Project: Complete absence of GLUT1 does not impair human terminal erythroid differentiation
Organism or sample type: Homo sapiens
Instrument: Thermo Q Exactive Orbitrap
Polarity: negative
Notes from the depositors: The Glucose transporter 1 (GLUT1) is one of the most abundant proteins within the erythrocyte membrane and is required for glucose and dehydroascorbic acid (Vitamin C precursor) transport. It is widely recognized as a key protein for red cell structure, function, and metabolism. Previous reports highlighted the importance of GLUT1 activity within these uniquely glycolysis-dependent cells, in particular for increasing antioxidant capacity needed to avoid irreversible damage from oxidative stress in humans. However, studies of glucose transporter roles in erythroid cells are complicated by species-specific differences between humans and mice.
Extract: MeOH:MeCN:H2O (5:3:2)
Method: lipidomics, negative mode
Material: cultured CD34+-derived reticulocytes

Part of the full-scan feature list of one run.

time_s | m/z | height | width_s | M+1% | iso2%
176 | 1100.848 | 4.9e4 | 2 | - | -
176 | 417.338 | 4.9e4 | 2 | - | -
176 | 899.585 | 3.9e4 | 13 | - | -
176 | 752.488 | 1.6e5 | 2 | 43 | -
176 | 860.565 | 1.3e5 | 6 | 57 | -
176 | 804.538 | 1.2e5 | 4 | 46 | -
176 | 927.535 | 9.9e4 | 3 | 40 | -
176 | 778.503 | 8.2e4 | 12 | - | -
176 | 467.286 | 7.6e4 | 16 | - | -
176 | 901.665 | 7.2e4 | 3 | 39 | -
176 | 788.544 | 7.0e4 | 5 | - | -
176 | 462.257 | 9.6e4 | 2 | 52 | -
176 | 479.374 | 6.7e4 | 2 | - | -
176 | 819.558 | 6.3e4 | 9 | - | -
176 | 776.512 | 5.1e4 | 2 | - | -
176 | 391.285 | 3.0e4 | 3 | - | -
176 | 926.614 | 2.6e4 | 3 | - | -
176 | 255.219 | 2.0e4 | 8 | - | -
177 | 786.530 | 5.7e4 | 6 | - | -
177 | 463.265 | 5.4e4 | 5 | - | -
177 | 844.533 | 5.3e4 | 6 | 52 | -
177 | 946.638 | 3.9e4 | 10 | - | -
177 | 310.275 | 1.2e5 | 2 | - | -
177 | 879.568 | 1.2e5 | 5 | - | -
177 | 958.600 | 7.9e4 | 5 | 53 | -
177 | 721.514 | 6.2e4 | 2 | - | -
177 | 383.353 | 6.1e4 | 5 | - | -
177 | 903.559 | 3.9e4 | 6 | - | -
177 | 915.579 | 3.8e4 | 19 | - | -
177 | 702.472 | 3.2e4 | 2 | - | -
178 | 634.236 | 1.3e5 | 2 | 41 | -
178 | 664.457 | 1.1e5 | 3 | - | -
178 | 749.546 | 1.1e5 | 3 | 36 | -
178 | 251.059 | 6.7e4 | 5 | - | -
178 | 631.262 | 6.4e4 | 2 | - | -
178 | 852.548 | 5.5e4 | 7 | 51 | -
178 | 944.623 | 4.7e4 | 14 | 65 | -
178 | 495.442 | 3.7e4 | 4 | - | -
178 | 791.488 | 3.5e4 | 3 | - | -
178 | 127.050 | 2.0e4 | 4 | - | -
178 | 574.269 | 6.7e4 | 3 | - | -
178 | 587.432 | 4.8e4 | 4 | - | -
178 | 770.535 | 3.6e4 | 6 | - | -
178 | 850.527 | 2.9e4 | 11 | - | -
178 | 298.047 | 2.2e4 | 3 | - | -
178 | 267.233 | 2.1e4 | 6 | - | -
179 | 465.431 | 1.2e5 | 4 | 38 | -
179 | 1015.626 | 7.7e4 | 3 | - | -
179 | 882.586 | 6.9e4 | 13 | - | -
179 | 967.572 | 6.8e4 | 3 | - | -
179 | 543.406 | 6.7e4 | 3 | - | -
179 | 746.169 | 6.5e4 | 3 | - | -
179 | 774.529 | 5.9e4 | 4 | - | -
179 | 820.568 | 5.2e4 | 7 | - | -
179 | 783.293 | 4.4e4 | 2 | - | -
179 | 953.549 | 4.2e4 | 7 | - | -
179 | 558.424 | 3.0e4 | 3 | - | -
179 | 476.272 | 2.5e4 | 5 | - | -
179 | 211.170 | 2.3e4 | 4 | - | -
179 | 299.044 | 2.1e4 | 5 | - | -
179 | 827.567 | 2.1e4 | 4 | - | -
180 | 775.562 | 1.1e5 | 3 | 46 | -
180 | 796.435 | 9.5e4 | 2 | - | -
180 | 335.296 | 7.6e4 | 3 | - | -
180 | 812.544 | 5.6e4 | 6 | - | -
180 | 459.348 | 5.5e4 | 2 | - | -
180 | 255.228 | 4.0e4 | 7 | - | -
180 | 877.558 | 3.8e4 | 4 | - | -
180 | 804.485 | 3.0e4 | 2 | - | -
180 | 613.448 | 2.9e4 | 3 | - | -
180 | 843.559 | 2.6e4 | 3 | - | -
180 | 213.113 | 2.4e4 | 18 | - | -
180 | 171.065 | 2.3e4 | 7 | - | -
180 | 183.138 | 2.2e4 | 5 | - | -
180 | 172.097 | 2.0e4 | 7 | - | -
180 | 780.519 | 1.4e5 | 12 | 48 | -
180 | 835.545 | 1.1e5 | 7 | 58 | -
180 | 992.681 | 1.1e5 | 4 | 55 | -
180 | 841.503 | 8.7e4 | 3 | - | -
180 | 728.488 | 8.4e4 | 6 | 48 | -
180 | 914.577 | 7.7e4 | 18 | - | -
180 | 601.448 | 6.9e4 | 3 | 37 | -
180 | 808.526 | 5.1e4 | 4 | 53 | -
180 | 296.260 | 5.0e4 | 2 | - | -
180 | 796.936 | 4.4e4 | 2 | - | -
180 | 759.537 | 4.0e4 | 5 | - | -
180 | 700.492 | 3.0e4 | 3 | - | -
180 | 190.098 | 2.6e4 | 17 | - | -
180 | 125.071 | 2.3e4 | 4 | - | -
180 | 712.493 | 2.2e4 | 4 | - | -
180 | 217.108 | 2.0e4 | 4 | - | -
180 | 221.129 | 1.9e4 | 5 | - | -
181 | 806.557 | 6.9e4 | 4 | 54 | -
181 | 569.423 | 5.6e4 | 5 | 46 | -
181 | 375.294 | 5.3e4 | 15 | - | -
181 | 391.317 | 3.8e4 | 21 | - | -
181 | 168.066 | 1.9e4 | 5 | - | -
181 | 343.213 | 1.9e4 | 2 | - | -
181 | 992.575 | 8.0e4 | 2 | 60 | -
181 | 833.532 | 6.7e4 | 4 | - | -
